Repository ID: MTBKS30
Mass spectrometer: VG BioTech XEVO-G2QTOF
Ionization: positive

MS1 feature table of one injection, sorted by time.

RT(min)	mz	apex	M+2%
6.01	565.146	6.5e2	-
6.01	484.207	3.3e2	-
6.02	511.197	5.6e2	-
6.02	564.205	5.4e2	-
6.02	492.174	4.9e2	-
6.02	128.951	4.2e2	-
6.02	130.968	3.5e2	-
6.03	563.189	9.2e2	-
6.03	565.152	7.1e2	-
6.03	572.245	6.8e2	-
6.04	565.164	5.2e2	-
6.05	110.020	4.7e2	-
6.05	565.141	4.6e2	-
6.05	128.951	3.7e2	-
6.05	545.213	3.3e2	-
6.05	610.166	3.4e2	-
6.05	193.123	3.5e2	-
6.05	211.133	5.7e2	-
6.07	211.130	3.8e2	-
6.08	509.195	4.3e2	-
6.08	624.204	3.6e2	-
6.09	609.157	5.9e2	-
6.10	623.184	5.7e2	-
6.11	609.158	6.4e2	-
6.12	483.237	5.7e2	-
6.12	191.164	3.3e2	-
6.12	213.144	3.9e2	-
6.13	623.223	4.0e2	-
6.13	130.966	3.3e2	-
6.14	400.364	7.5e2	-
6.15	623.206	5.3e2	-
6.16	169.979	3.6e2	-
6.16	497.209	4.0e2	-
6.16	560.287	3.5e2	-
6.16	609.162	4.4e2	-
6.18	169.975	3.7e2	-
6.18	130.964	3.5e2	-
6.18	467.250	3.5e2	-
6.18	497.227	3.3e2	-
6.19	400.351	7.9e2	-
6.19	226.180	3.6e2	-
6.19	400.368	3.9e2	-
6.20	400.358	6.2e2	-
6.20	465.235	7.7e2	26
6.20	609.180	4.4e2	-
6.21	467.249	3.9e2	-
6.22	466.229	3.3e2	-
6.22	511.200	6.2e2	-
6.24	675.225	4.2e2	-
6.24	169.978	3.6e2	-
6.28	674.250	4.0e2	-
6.28	158.002	3.3e2	-
6.28	110.020	4.3e2	-
6.28	675.238	4.2e2	-
6.30	169.981	3.5e2	-
6.31	219.174	3.4e2	-
6.31	708.354	4.9e2	-
6.32	158.964	6.8e2	-
6.32	572.248	3.6e2	-
6.33	219.176	4.6e2	-
6.34	707.372	6.0e2	-
6.34	565.148	5.2e2	-
6.35	572.242	3.5e2	-
6.35	153.126	3.5e2	-
6.36	565.142	5.7e2	-
6.36	293.216	3.3e2	-
6.37	111.520	3.7e2	-
6.37	510.191	3.5e2	-
6.37	544.205	4.3e2	-
6.37	293.210	8.7e2	-
6.38	509.190	3.4e2	-
6.38	275.202	3.8e2	-
6.39	155.110	5.6e2	-
6.39	509.175	3.3e2	-
6.39	293.212	8.3e2	-
6.39	509.183	3.3e2	-
6.40	109.101	3.3e2	-
6.40	481.217	3.3e2	-
6.40	529.208	3.7e2	-
6.41	169.975	3.4e2	-
6.41	511.200	4.9e2	-
6.41	184.986	3.3e2	-
6.41	153.126	4.5e2	-
6.43	163.040	3.7e2	-
6.43	674.231	4.7e2	-
6.45	110.020	4.0e2	-
6.46	153.125	3.7e2	-
6.46	535.233	3.8e2	-
6.46	709.363	9.3e2	-
6.47	407.295	7.8e2	-
6.47	691.388	4.5e2	-
6.47	590.215	3.9e2	-
6.47	443.314	6.1e2	-
6.47	691.362	8.6e2	-
6.48	530.185	6.0e2	-
6.48	443.321	6.1e2	-
6.48	710.386	7.7e2	-
6.48	169.975	3.6e2	-
6.48	691.371	9.5e2	-
6.48	443.300	4.0e2	-
6.49	407.284	5.5e2	-
6.49	691.360	5.9e2	-
6.50	443.315	6.0e2	-
6.50	425.315	3.3e2	-
6.50	691.385	3.8e2	-
6.51	709.364	4.8e2	-
6.51	425.302	4.2e2	-
6.51	184.987	4.1e2	-
6.52	565.215	5.5e2	-
6.52	169.977	3.4e2	-
6.52	158.961	7.4e2	-
6.52	529.184	5.7e2	-
6.53	158.955	5.2e2	-
6.53	142.121	3.9e2	-
6.54	110.019	4.6e2	-
6.54	589.205	3.7e2	-
6.54	565.208	8.2e2	7
6.56	184.983	4.5e2	-
6.59	549.147	7.8e2	-
6.60	163.036	3.5e2	-
6.60	450.197	3.3e2	-
6.61	316.104	4.7e2	-
6.61	326.094	3.4e2	-
6.61	556.244	4.3e2	-
6.61	1037.381	5.1e2	-
6.61	324.098	3.8e2	-
6.61	550.161	4.7e2	-
6.61	513.203	3.9e2	-
6.61	475.180	3.8e2	-
6.61	304.578	3.7e2	-
6.62	556.252	7.0e2	-
6.62	565.162	3.7e2	-
6.62	510.180	5.4e2	-
6.62	1021.367	4.6e2	-
6.62	324.082	3.7e2	-
6.62	1021.386	6.2e2	-
6.62	332.088	3.5e2	-
6.62	475.173	4.2e2	-
6.62	530.196	3.3e2	-
6.63	333.086	8.7e2	-
6.63	326.086	5.6e2	-
6.63	565.146	4.6e2	-
6.63	1021.406	3.3e2	-
6.63	544.211	4.5e2	-
6.63	529.243	3.6e2	-
6.63	475.179	3.4e2	-
6.64	449.190	8.6e2	-
6.64	304.574	4.2e2	-
6.64	550.169	3.6e2	-
6.64	163.039	3.5e2	-
6.64	449.207	7.5e2	-
6.64	316.108	4.6e2	-
6.64	535.228	6.1e2	-
6.64	565.151	5.7e2	-
6.64	325.586	4.6e2	-
6.64	334.081	4.5e2	-
6.64	529.190	9.6e2	-
6.64	333.591	3.5e2	-
6.64	334.087	3.3e2	-
6.64	529.223	7.2e2	-
6.64	512.185	4.2e2	-
6.65	449.184	5.2e2	-
6.65	502.284	5.7e2	-
6.66	535.238	7.9e2	-
6.66	449.193	5.4e2	-
6.66	325.094	4.4e2	-
6.67	468.253	5.7e2	-
6.67	549.162	4.4e2	-
6.67	449.187	3.9e2	-
6.68	468.245	5.1e2	-
6.68	333.085	3.6e2	-
6.69	90.507	3.5e2	-
6.69	110.019	4.1e2	-
6.70	142.123	3.3e2	-
6.71	527.175	4.5e2	-
6.73	110.020	4.5e2	-
6.73	169.977	3.4e2	-
6.73	495.206	4.5e2	-
6.74	527.196	8.4e2	-
6.75	184.985	3.3e2	-
6.76	527.200	5.4e2	-
6.76	111.521	3.6e2	-
6.79	527.191	4.2e2	-
6.80	163.038	3.4e2	-
6.81	509.172	5.0e2	-
6.81	184.986	3.8e2	-
6.82	158.961	8.9e2	-
6.82	565.212	8.2e2	-
6.83	110.020	4.4e2	-
6.83	519.204	9.5e2	-
6.84	421.243	4.3e2	-
6.84	155.106	3.5e2	-
6.84	184.985	3.5e2	-
6.85	565.216	9.3e2	-
6.85	90.505	3.7e2	-
6.86	565.207	8.3e2	-
6.88	228.197	4.0e2	-
6.90	630.262	3.4e2	-
6.91	184.985	3.9e2	-
6.91	630.276	4.1e2	-
6.91	671.333	4.9e2	-
6.91	181.122	5.9e2	-
6.91	630.262	3.7e2	-
6.92	110.020	4.2e2	-
6.92	671.343	3.7e2	-
6.95	139.987	4.9e2	-
6.96	142.123	3.3e2	-
6.96	228.193	3.3e2	-
6.97	158.154	6.8e2	-
6.98	158.961	9.5e2	-
6.98	184.986	3.6e2	-
7.00	110.019	4.3e2	-
7.03	324.215	5.5e2	-
7.03	324.219	5.0e2	-
7.03	184.983	4.4e2	-
7.05	163.038	3.4e2	-
7.07	111.520	4.3e2	-
7.07	158.958	6.5e2	-
7.07	158.961	7.6e2	-
7.07	90.506	3.5e2	-
7.09	184.984	4.4e2	-
7.12	112.019	7.8e2	-
7.12	90.506	3.8e2	-
7.12	111.520	3.7e2	-
7.15	110.019	4.8e2	-
7.16	90.505	3.8e2	-
7.17	184.986	4.3e2	-
7.19	184.984	4.1e2	-
7.23	467.241	4.2e2	-
7.24	90.505	3.6e2	-
7.31	184.985	4.3e2	-
7.32	184.981	3.3e2	-
7.32	139.989	3.8e2	-
7.35	158.961	6.4e2	-
7.37	139.987	3.3e2	-
7.38	153.130	3.4e2	-
7.39	184.989	3.5e2	-
7.39	90.506	3.4e2	-
7.39	186.982	3.3e2	-
7.41	184.983	3.7e2	-
7.41	163.041	3.5e2	-
7.42	158.960	7.2e2	-
7.42	149.016	4.3e2	-
7.43	139.989	3.7e2	-
7.45	184.986	4.8e2	-
7.47	163.037	3.8e2	-
7.48	449.234	7.3e2	-
7.49	158.960	6.1e2	-
7.49	90.507	3.8e2	-
7.50	139.987	3.8e2	-
7.53	163.037	4.1e2	-
7.54	158.957	5.6e2	-
7.55	110.019	3.3e2	-
7.55	184.984	5.4e2	-
7.58	111.521	3.6e2	-
7.61	209.063	3.5e2	-
7.61	184.987	4.0e2	-
7.63	139.988	3.7e2	-
7.63	158.958	5.3e2	-
7.64	113.017	3.8e2	-
7.66	111.520	4.1e2	-
7.66	184.987	3.6e2	-
7.67	142.123	3.3e2	-
7.67	158.957	4.8e2	-
7.68	90.506	4.1e2	-
7.68	139.987	3.6e2	-
7.69	325.590	5.4e2	-
7.70	304.574	7.6e2	-
7.70	316.105	5.8e2	-
7.71	550.162	3.4e2	-
7.71	305.578	4.3e2	-
7.71	325.590	7.2e2	-
7.71	326.589	5.0e2	-
7.71	552.232	5.0e2	16
7.71	345.600	4.2e2	-
7.72	316.101	6.3e2	-
7.72	552.219	6.7e2	-
7.72	324.098	3.3e2	-
7.72	529.219	5.1e2	-
7.72	308.613	3.6e2	-
7.72	305.571	4.4e2	-
7.73	308.110	5.9e2	-
7.73	514.203	5.4e2	-
7.73	1038.415	4.0e2	-
7.73	556.249	3.7e2	-
7.73	184.987	3.8e2	-
7.73	324.086	5.0e2	-
7.73	316.097	5.9e2	-
7.74	308.115	4.7e2	-
7.74	326.585	4.1e2	-
7.74	1022.355	6.7e2	-
7.74	305.572	4.0e2	-
7.75	325.592	7.3e2	-
7.76	1022.404	3.6e2	-
7.76	493.191	7.3e2	-
7.77	326.086	5.0e2	-
7.77	528.221	4.3e2	-
7.77	316.105	3.8e2	-
7.78	139.988	3.6e2	-
7.82	184.985	4.4e2	-
7.82	111.520	4.4e2	-
7.83	158.961	6.0e2	-
7.85	139.991	4.0e2	-
7.85	139.985	4.0e2	-
7.85	90.503	3.7e2	-
7.87	110.020	3.5e2	-
7.87	90.506	4.6e2	-
7.88	139.986	4.1e2	-
7.88	184.985	5.3e2	-
7.90	142.121	3.6e2	-
7.92	158.959	4.4e2	-
7.92	139.987	3.7e2	-
7.93	90.505	4.9e2	-
7.94	111.520	4.0e2	-
7.96	158.962	5.0e2	-
7.96	110.020	3.4e2	-
7.96	184.987	5.3e2	-
7.99	184.985	6.5e2	-
7.99	281.247	4.1e2	-
7.99	158.960	4.7e2	-
8.02	139.988	5.1e2	-
8.04	111.523	3.7e2	-
8.04	184.988	4.0e2	-
8.04	112.518	3.8e2	-
8.05	163.040	3.3e2	-
8.07	111.519	3.3e2	-
8.07	158.961	5.1e2	-
8.08	90.505	5.6e2	-
8.08	112.519	3.8e2	-
8.08	139.991	3.7e2	-
8.09	184.990	3.9e2	-
8.09	281.250	3.8e2	-
8.10	90.503	3.9e2	-
8.10	139.989	3.8e2	-
8.10	184.983	5.1e2	-
8.12	281.250	4.7e2	-
8.14	111.521	4.5e2	-
8.17	139.989	4.2e2	-
8.19	90.507	5.0e2	-
8.20	281.245	3.7e2	-
8.21	90.506	4.2e2	-
8.21	184.983	5.6e2	-
8.21	111.521	4.2e2	-
8.23	139.987	4.7e2	-
8.23	158.961	4.4e2	-
8.24	281.246	3.3e2	-
8.25	184.981	4.9e2	-
8.25	184.986	5.5e2	-
8.26	139.989	4.6e2	-
8.27	184.984	6.0e2	-
8.27	186.982	3.5e2	-
8.28	142.121	3.3e2	-
8.28	113.015	3.4e2	-
8.29	90.505	4.2e2	-
8.30	184.989	5.1e2	-
8.30	112.518	4.6e2	-
8.31	139.988	5.3e2	-
8.31	158.962	4.1e2	-
8.34	90.508	4.7e2	-
8.34	184.990	3.7e2	-
8.37	163.039	3.6e2	-
8.37	184.989	5.2e2	-
8.37	110.019	3.7e2	-
8.38	279.230	3.7e2	-
8.38	297.243	3.4e2	-
8.39	142.125	4.1e2	-
8.39	184.983	5.1e2	-
8.39	90.506	5.4e2	-
8.41	279.232	4.6e2	-
8.43	184.983	4.9e2	-
8.44	158.964	3.6e2	-
8.44	113.017	3.3e2	-
8.44	142.122	3.4e2	-
8.45	90.507	4.6e2	-
8.47	163.037	3.4e2	-
8.48	139.985	3.9e2	-
8.49	111.521	5.9e2	-
8.50	90.505	6.3e2	-
8.51	281.246	3.7e2	-
8.52	158.958	3.5e2	-
8.52	158.955	4.2e2	-
8.52	184.988	3.8e2	-
8.53	518.332	6.6e2	-
8.53	279.232	4.6e2	-
8.53	163.036	3.5e2	-
8.53	518.324	6.5e2	-
8.53	112.517	3.6e2	-
8.53	186.982	3.5e2	-
8.54	184.985	6.1e2	-
8.54	158.962	3.7e2	-
8.59	142.121	3.7e2	-
8.62	139.985	3.7e2	-
8.62	111.517	3.5e2	-
8.63	139.988	5.5e2	-
8.65	279.232	3.7e2	-
8.65	158.965	3.4e2	-
8.66	90.505	4.6e2	-
8.67	142.120	4.3e2	-
8.67	112.518	3.7e2	-
8.68	158.959	3.5e2	-
